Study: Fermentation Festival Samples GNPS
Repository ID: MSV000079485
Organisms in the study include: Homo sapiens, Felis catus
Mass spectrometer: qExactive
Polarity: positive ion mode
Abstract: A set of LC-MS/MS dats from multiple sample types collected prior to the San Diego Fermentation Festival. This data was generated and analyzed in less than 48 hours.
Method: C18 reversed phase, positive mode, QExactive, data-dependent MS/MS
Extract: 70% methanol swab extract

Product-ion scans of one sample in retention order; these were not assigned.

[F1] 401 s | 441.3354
- productMz 107.0856 | abundance 69
- productMz 109.1013 | abundance 110
- productMz 121.1011 | abundance 74
- productMz 123.1170 | abundance 63
- productMz 133.1011 | abundance 81
- productMz 135.1168 | abundance 83
- productMz 137.1324 | abundance 78
- productMz 147.1166 | abundance 50
- productMz 161.1322 | abundance 51
- productMz 191.1794 | abundance 52
- productMz 285.1844 | abundance 79
- productMz 323.2729 | abundance 55
- productMz 327.2672 | abundance 62
- productMz 340.2755 | abundance 373
- productMz 341.2835 | abundance 328
- productMz 405.3114 | abundance 66
- productMz 423.3245 | abundance 999
- productMz 441.3297 | abundance 611

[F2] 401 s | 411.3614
- productMz 107.0857 | abundance 184
- productMz 109.1014 | abundance 304
- productMz 121.1013 | abundance 216
- productMz 123.1168 | abundance 213
- productMz 133.1010 | abundance 194
- productMz 145.1010 | abundance 314
- productMz 147.1166 | abundance 325
- productMz 157.1010 | abundance 437
- productMz 159.1166 | abundance 453
- productMz 161.1320 | abundance 193
- productMz 171.1167 | abundance 203
- productMz 173.1321 | abundance 287
- productMz 175.1115 | abundance 443
- productMz 185.1319 | abundance 183
- productMz 253.1944 | abundance 256
- productMz 369.3145 | abundance 483
- productMz 393.3528 | abundance 819
- productMz 411.3655 | abundance 999

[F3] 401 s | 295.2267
- productMz 105.0703 | abundance 246
- productMz 107.0859 | abundance 302
- productMz 109.1015 | abundance 451
- productMz 111.0805 | abundance 202
- productMz 119.0855 | abundance 271
- productMz 121.1012 | abundance 368
- productMz 123.1168 | abundance 259
- productMz 125.0959 | abundance 294
- productMz 133.1013 | abundance 377
- productMz 135.1165 | abundance 314
- productMz 147.1164 | abundance 281
- productMz 149.1323 | abundance 195
- productMz 151.1114 | abundance 613
- productMz 161.1323 | abundance 302
- productMz 163.1112 | abundance 235
- productMz 165.1272 | abundance 272
- productMz 179.1431 | abundance 274
- productMz 277.2157 | abundance 999

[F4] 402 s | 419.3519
- productMz 107.0857 | abundance 235
- productMz 109.1013 | abundance 385
- productMz 119.0855 | abundance 164
- productMz 121.1010 | abundance 308
- productMz 123.1168 | abundance 251
- productMz 133.1009 | abundance 225
- productMz 135.1167 | abundance 301
- productMz 143.0701 | abundance 448
- productMz 147.1164 | abundance 257
- productMz 149.1327 | abundance 211
- productMz 159.1165 | abundance 213
- productMz 161.1327 | abundance 242
- productMz 163.1480 | abundance 195
- productMz 173.1325 | abundance 162
- productMz 201.1634 | abundance 189
- productMz 291.2670 | abundance 999
- productMz 383.3299 | abundance 161
- productMz 401.3406 | abundance 161

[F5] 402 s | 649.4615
- productMz 109.1016 | abundance 40
- productMz 133.0860 | abundance 34
- productMz 133.1018 | abundance 33
- productMz 195.0991 | abundance 303
- productMz 206.1286 | abundance 39
- productMz 207.0993 | abundance 224
- productMz 209.1146 | abundance 320
- productMz 221.1145 | abundance 999
- productMz 234.1219 | abundance 41
- productMz 251.1248 | abundance 384
- productMz 281.1342 | abundance 384
- productMz 319.2239 | abundance 159
- productMz 321.2374 | abundance 45
- productMz 335.2174 | abundance 57
- productMz 351.2146 | abundance 304
- productMz 353.2305 | abundance 46
- productMz 631.4458 | abundance 157
- productMz 649.4609 | abundance 894

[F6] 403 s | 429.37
- productMz 107.0857 | abundance 279
- productMz 109.1013 | abundance 346
- productMz 121.1011 | abundance 235
- productMz 123.1169 | abundance 241
- productMz 133.1011 | abundance 279
- productMz 135.1167 | abundance 283
- productMz 141.0180 | abundance 357
- productMz 145.1009 | abundance 280
- productMz 147.1165 | abundance 361
- productMz 149.1321 | abundance 257
- productMz 157.1010 | abundance 333
- productMz 159.1166 | abundance 491
- productMz 161.1321 | abundance 262
- productMz 173.1322 | abundance 237
- productMz 175.1115 | abundance 343
- productMz 253.1944 | abundance 278
- productMz 393.3508 | abundance 875
- productMz 411.3624 | abundance 999

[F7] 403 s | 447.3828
- productMz 107.0857 | abundance 162
- productMz 109.1014 | abundance 224
- productMz 111.1171 | abundance 133
- productMz 121.1013 | abundance 186
- productMz 123.1170 | abundance 157
- productMz 133.1010 | abundance 153
- productMz 135.1166 | abundance 179
- productMz 145.1011 | abundance 188
- productMz 147.1165 | abundance 236
- productMz 157.1010 | abundance 276
- productMz 159.1166 | abundance 349
- productMz 161.1321 | abundance 150
- productMz 171.1167 | abundance 153
- productMz 173.1322 | abundance 216
- productMz 175.1116 | abundance 139
- productMz 253.1947 | abundance 212
- productMz 393.3509 | abundance 999
- productMz 411.3628 | abundance 520

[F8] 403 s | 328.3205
- productMz 109.1015 | abundance 171
- productMz 111.1171 | abundance 35
- productMz 123.1168 | abundance 79
- productMz 310.3092 | abundance 311
- productMz 311.2937 | abundance 999
- productMz 311.3297 | abundance 37
- productMz 328.3194 | abundance 121

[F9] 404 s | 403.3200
- productMz 107.0856 | abundance 374
- productMz 109.1014 | abundance 227
- productMz 111.1171 | abundance 136
- productMz 121.1013 | abundance 464
- productMz 123.1170 | abundance 127
- productMz 129.0182 | abundance 157
- productMz 135.1167 | abundance 999
- productMz 149.1321 | abundance 360
- productMz 163.1478 | abundance 330
- productMz 177.1635 | abundance 262
- productMz 185.0802 | abundance 103
- productMz 191.1785 | abundance 169
- productMz 205.1951 | abundance 112
- productMz 207.1376 | abundance 135
- productMz 275.2726 | abundance 649
- productMz 357.3141 | abundance 93
- productMz 385.3096 | abundance 126
- productMz 403.3219 | abundance 96

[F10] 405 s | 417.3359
- productMz 106.0502 | abundance 448
- productMz 107.0859 | abundance 536
- productMz 109.1015 | abundance 507
- productMz 121.1012 | abundance 374
- productMz 123.1171 | abundance 285
- productMz 133.1013 | abundance 352
- productMz 135.1168 | abundance 379
- productMz 145.1011 | abundance 440
- productMz 147.1167 | abundance 371
- productMz 149.1323 | abundance 310
- productMz 159.1169 | abundance 331
- productMz 173.1323 | abundance 300
- productMz 259.1679 | abundance 289
- productMz 269.1891 | abundance 311
- productMz 287.2009 | abundance 357
- productMz 353.3200 | abundance 313
- productMz 381.3134 | abundance 780
- productMz 399.3248 | abundance 999

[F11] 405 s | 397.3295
- productMz 107.0855 | abundance 220
- productMz 109.1014 | abundance 289
- productMz 111.0807 | abundance 106
- productMz 119.0858 | abundance 147
- productMz 121.1011 | abundance 274
- productMz 123.1170 | abundance 155
- productMz 125.0961 | abundance 226
- productMz 133.1013 | abundance 162
- productMz 135.1167 | abundance 167
- productMz 145.1013 | abundance 100
- productMz 147.1168 | abundance 162
- productMz 149.1321 | abundance 127
- productMz 153.0907 | abundance 120
- productMz 159.1166 | abundance 123
- productMz 161.1323 | abundance 171
- productMz 263.2365 | abundance 111
- productMz 361.3094 | abundance 391
- productMz 379.3197 | abundance 999

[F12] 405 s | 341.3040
- productMz 105.0701 | abundance 198
- productMz 107.0857 | abundance 296
- productMz 109.1013 | abundance 999
- productMz 111.1169 | abundance 723
- productMz 119.0854 | abundance 187
- productMz 121.1010 | abundance 444
- productMz 123.1169 | abundance 591
- productMz 133.1010 | abundance 411
- productMz 135.1167 | abundance 554
- productMz 137.0958 | abundance 209
- productMz 137.1321 | abundance 287
- productMz 147.1166 | abundance 275
- productMz 149.1323 | abundance 261
- productMz 161.1320 | abundance 339
- productMz 163.1480 | abundance 192
- productMz 175.1480 | abundance 183
- productMz 189.1630 | abundance 212
- productMz 245.2262 | abundance 231

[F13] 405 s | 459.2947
- productMz 109.0286 | abundance 18
- productMz 109.1016 | abundance 16
- productMz 121.1012 | abundance 12
- productMz 123.1169 | abundance 12
- productMz 125.0232 | abundance 10
- productMz 127.0389 | abundance 254
- productMz 133.1013 | abundance 13
- productMz 147.1163 | abundance 12
- productMz 149.1325 | abundance 12
- productMz 153.0179 | abundance 81
- productMz 171.0285 | abundance 109
- productMz 199.0234 | abundance 999
- productMz 207.1736 | abundance 13
- productMz 217.0340 | abundance 166
- productMz 251.1635 | abundance 31
- productMz 441.3285 | abundance 11
- productMz 447.3460 | abundance 11

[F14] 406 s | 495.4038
- productMz 107.0855 | abundance 305
- productMz 109.1014 | abundance 626
- productMz 111.0806 | abundance 314
- productMz 119.0856 | abundance 285
- productMz 121.1013 | abundance 457
- productMz 125.0963 | abundance 270
- productMz 133.1008 | abundance 286
- productMz 135.1167 | abundance 284
- productMz 137.0957 | abundance 273
- productMz 139.1117 | abundance 209
- productMz 147.1165 | abundance 262
- productMz 149.1323 | abundance 226
- productMz 151.1121 | abundance 248
- productMz 161.1323 | abundance 206
- productMz 165.1274 | abundance 216
- productMz 277.2159 | abundance 999
- productMz 295.2256 | abundance 408
- productMz 477.3326 | abundance 280

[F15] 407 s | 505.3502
- productMz 107.0860 | abundance 40
- productMz 109.1014 | abundance 54
- productMz 133.1014 | abundance 45
- productMz 134.9836 | abundance 39
- productMz 152.9946 | abundance 204
- productMz 162.9786 | abundance 139
- productMz 180.9893 | abundance 999
- productMz 188.9939 | abundance 53
- productMz 191.0098 | abundance 67
- productMz 216.9900 | abundance 115
- productMz 219.0045 | abundance 260
- productMz 225.1095 | abundance 807
- productMz 235.0002 | abundance 767
- productMz 244.9836 | abundance 360
- productMz 262.9948 | abundance 875
- productMz 424.3281 | abundance 127
- productMz 447.3431 | abundance 51
- productMz 505.3528 | abundance 412

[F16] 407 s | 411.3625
- productMz 105.0701 | abundance 217
- productMz 107.0858 | abundance 298
- productMz 109.1014 | abundance 407
- productMz 119.0858 | abundance 237
- productMz 121.1013 | abundance 400
- productMz 123.1168 | abundance 237
- productMz 133.1011 | abundance 327
- productMz 135.1170 | abundance 350
- productMz 145.1009 | abundance 252
- productMz 147.1166 | abundance 262
- productMz 157.1009 | abundance 345
- productMz 159.1166 | abundance 369
- productMz 161.1324 | abundance 226
- productMz 201.1637 | abundance 446
- productMz 203.1793 | abundance 221
- productMz 253.1944 | abundance 256
- productMz 393.3525 | abundance 667
- productMz 411.3647 | abundance 999

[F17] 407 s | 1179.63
- productMz 177.0279 | abundance 15
- productMz 179.0676 | abundance 48
- productMz 259.0339 | abundance 120
- productMz 315.0963 | abundance 452
- productMz 397.1012 | abundance 19
- productMz 425.1692 | abundance 14
- productMz 443.1790 | abundance 47
- productMz 445.1942 | abundance 12
- productMz 453.1628 | abundance 15
- productMz 471.1742 | abundance 134
- productMz 499.2426 | abundance 271
- productMz 501.2551 | abundance 59
- productMz 527.2370 | abundance 288
- productMz 545.2484 | abundance 186
- productMz 601.3104 | abundance 999

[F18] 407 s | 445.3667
- productMz 107.0858 | abundance 190
- productMz 109.1014 | abundance 301
- productMz 123.1169 | abundance 183
- productMz 135.0804 | abundance 299
- productMz 139.0023 | abundance 123
- productMz 147.1168 | abundance 121
- productMz 157.0131 | abundance 192
- productMz 173.0960 | abundance 181
- productMz 175.1115 | abundance 295
- productMz 185.0080 | abundance 126
- productMz 191.1064 | abundance 686
- productMz 203.0182 | abundance 141
- productMz 247.2413 | abundance 148
- productMz 269.1896 | abundance 153
- productMz 287.2000 | abundance 556
- productMz 391.3354 | abundance 197
- productMz 409.3458 | abundance 685
- productMz 427.3568 | abundance 999

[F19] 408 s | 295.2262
- productMz 105.0699 | abundance 236
- productMz 107.0858 | abundance 393
- productMz 109.1014 | abundance 487
- productMz 111.0807 | abundance 264
- productMz 119.0856 | abundance 258
- productMz 121.1013 | abundance 321
- productMz 125.0961 | abundance 519
- productMz 133.1011 | abundance 371
- productMz 135.1168 | abundance 333
- productMz 137.0956 | abundance 174
- productMz 147.1164 | abundance 355
- productMz 149.1321 | abundance 252
- productMz 151.1115 | abundance 595
- productMz 161.1320 | abundance 248
- productMz 165.1275 | abundance 349
- productMz 179.1424 | abundance 250
- productMz 277.2159 | abundance 999
- productMz 295.2275 | abundance 309

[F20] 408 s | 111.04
- productMz 101.9478 | abundance 733
- productMz 102.9562 | abundance 999
- productMz 106.0150 | abundance 918

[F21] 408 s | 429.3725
- productMz 107.0858 | abundance 213
- productMz 109.1014 | abundance 300
- productMz 121.1013 | abundance 200
- productMz 123.1170 | abundance 181
- productMz 133.1011 | abundance 205
- productMz 135.1167 | abundance 256
- productMz 145.1011 | abundance 195
- productMz 147.1166 | abundance 222
- productMz 149.1323 | abundance 210
- productMz 157.1010 | abundance 247
- productMz 159.1168 | abundance 430
- productMz 161.1322 | abundance 213
- productMz 175.1114 | abundance 226
- productMz 253.1949 | abundance 229
- productMz 271.2050 | abundance 179
- productMz 393.3512 | abundance 999
- productMz 411.3627 | abundance 888
- productMz 429.3760 | abundance 315

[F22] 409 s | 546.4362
- productMz 108.0812 | abundance 71
- productMz 109.0650 | abundance 59
- productMz 111.0806 | abundance 49
- productMz 124.0761 | abundance 55
- productMz 126.0912 | abundance 74
- productMz 136.0753 | abundance 207
- productMz 137.0595 | abundance 368
- productMz 142.0862 | abundance 298
- productMz 154.0861 | abundance 999
- productMz 155.0702 | abundance 205
- productMz 172.0966 | abundance 736
- productMz 190.1073 | abundance 300
- productMz 208.1178 | abundance 61
- productMz 350.3412 | abundance 42
- productMz 380.3501 | abundance 25
- productMz 492.4041 | abundance 119
- productMz 510.4138 | abundance 590
- productMz 528.4250 | abundance 288

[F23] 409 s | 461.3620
- productMz 107.0857 | abundance 582
- productMz 109.1015 | abundance 999
- productMz 119.0857 | abundance 501
- productMz 121.1014 | abundance 555
- productMz 123.1169 | abundance 483
- productMz 133.1010 | abundance 550
- productMz 135.1167 | abundance 627
- productMz 137.1324 | abundance 379
- productMz 145.1013 | abundance 332
- productMz 147.1163 | abundance 423
- productMz 149.1326 | abundance 470
- productMz 161.1324 | abundance 477
- productMz 175.1481 | abundance 380
- productMz 189.1633 | abundance 529
- productMz 379.3366 | abundance 338
- productMz 397.3475 | abundance 682
- productMz 425.3421 | abundance 604
- productMz 443.3500 | abundance 918

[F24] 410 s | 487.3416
- productMz 107.0859 | abundance 965
- productMz 109.1016 | abundance 999
- productMz 119.0856 | abundance 326
- productMz 121.1011 | abundance 874
- productMz 125.0964 | abundance 409
- productMz 133.1010 | abundance 898
- productMz 135.1168 | abundance 484
- productMz 139.0751 | abundance 497
- productMz 147.1165 | abundance 428
- productMz 161.1316 | abundance 313
- productMz 203.1793 | abundance 388
- productMz 219.1734 | abundance 377
- productMz 233.1902 | abundance 547
- productMz 381.3143 | abundance 879
- productMz 441.3340 | abundance 489
- productMz 447.3483 | abundance 304
- productMz 451.3220 | abundance 381
- productMz 469.3300 | abundance 523

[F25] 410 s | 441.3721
- productMz 107.0858 | abundance 470
- productMz 109.1014 | abundance 999
- productMz 121.1012 | abundance 659
- productMz 123.1169 | abundance 563
- productMz 133.1012 | abundance 474
- productMz 135.1168 | abundance 455
- productMz 137.1324 | abundance 357
- productMz 147.1165 | abundance 368
- productMz 149.1324 | abundance 407
- productMz 159.1163 | abundance 349
- productMz 175.1481 | abundance 416
- productMz 177.1635 | abundance 345
- productMz 191.1791 | abundance 381
- productMz 203.1789 | abundance 346
- productMz 221.1895 | abundance 739
- productMz 405.3511 | abundance 840
- productMz 423.3677 | abundance 661
- productMz 441.3716 | abundance 492

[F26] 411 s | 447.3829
- productMz 107.0858 | abundance 212
- productMz 109.1014 | abundance 318
- productMz 121.1012 | abundance 386
- productMz 123.1169 | abundance 176
- productMz 133.1011 | abundance 182
- productMz 135.1167 | abundance 265
- productMz 145.1006 | abundance 164
- productMz 147.1167 | abundance 255
- productMz 149.1323 | abundance 182
- productMz 157.1011 | abundance 196
- productMz 159.1167 | abundance 252
- productMz 161.1323 | abundance 157
- productMz 173.1322 | abundance 153
- productMz 253.1949 | abundance 205
- productMz 295.2419 | abundance 168
- productMz 393.3510 | abundance 999
- productMz 411.3627 | abundance 677
- productMz 429.3773 | abundance 238

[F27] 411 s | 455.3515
- productMz 107.0857 | abundance 68
- productMz 109.1015 | abundance 112
- productMz 121.1014 | abundance 100
- productMz 123.1169 | abundance 129
- productMz 133.1011 | abundance 59
- productMz 135.1163 | abundance 72
- productMz 143.0700 | abundance 56
- productMz 161.1321 | abundance 86
- productMz 173.1326 | abundance 51
- productMz 191.1793 | abundance 54
- productMz 231.2100 | abundance 54
- productMz 255.2111 | abundance 59
- productMz 325.2880 | abundance 56
- productMz 351.2680 | abundance 76
- productMz 357.2776 | abundance 60
- productMz 419.3300 | abundance 139
- productMz 437.3408 | abundance 999
- productMz 455.3541 | abundance 519

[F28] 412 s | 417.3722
- productMz 105.0701 | abundance 108
- productMz 107.0856 | abundance 98
- productMz 109.1013 | abundance 138
- productMz 121.1013 | abundance 93
- productMz 123.1169 | abundance 93
- productMz 133.1011 | abundance 128
- productMz 135.1168 | abundance 118
- productMz 145.1011 | abundance 127
- productMz 147.1167 | abundance 113
- productMz 149.1325 | abundance 92
- productMz 159.1167 | abundance 314
- productMz 161.1321 | abundance 134
- productMz 173.1323 | abundance 125
- productMz 187.1478 | abundance 116
- productMz 201.1637 | abundance 122
- productMz 213.1637 | abundance 135
- productMz 381.3515 | abundance 520
- productMz 399.3620 | abundance 999

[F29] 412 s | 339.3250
- productMz 107.0858 | abundance 567
- productMz 109.1014 | abundance 810
- productMz 111.0806 | abundance 372
- productMz 111.1169 | abundance 471
- productMz 121.1012 | abundance 962
- productMz 123.1168 | abundance 355
- productMz 125.0961 | abundance 485
- productMz 135.1167 | abundance 965
- productMz 137.1323 | abundance 217
- productMz 139.1116 | abundance 519
- productMz 149.1322 | abundance 999
- productMz 153.1271 | abundance 353
- productMz 163.1480 | abundance 586
- productMz 167.1429 | abundance 242
- productMz 177.1634 | abundance 404
- productMz 181.1577 | abundance 204
- productMz 191.1791 | abundance 285
- productMz 303.3044 | abundance 452

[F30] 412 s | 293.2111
- productMz 107.0859 | abundance 95
- productMz 109.1015 | abundance 94
- productMz 119.0858 | abundance 89
- productMz 121.1012 | abundance 111
- productMz 123.0806 | abundance 95
- productMz 131.0855 | abundance 72
- productMz 133.1011 | abundance 126
- productMz 135.1167 | abundance 102
- productMz 145.1012 | abundance 71
- productMz 149.0961 | abundance 146
- productMz 149.1327 | abundance 85
- productMz 151.1115 | abundance 999
- productMz 163.1115 | abundance 213
- productMz 165.1273 | abundance 90
- productMz 177.1275 | abundance 190
- productMz 223.1326 | abundance 219
- productMz 275.1995 | abundance 175
- productMz 293.2108 | abundance 618
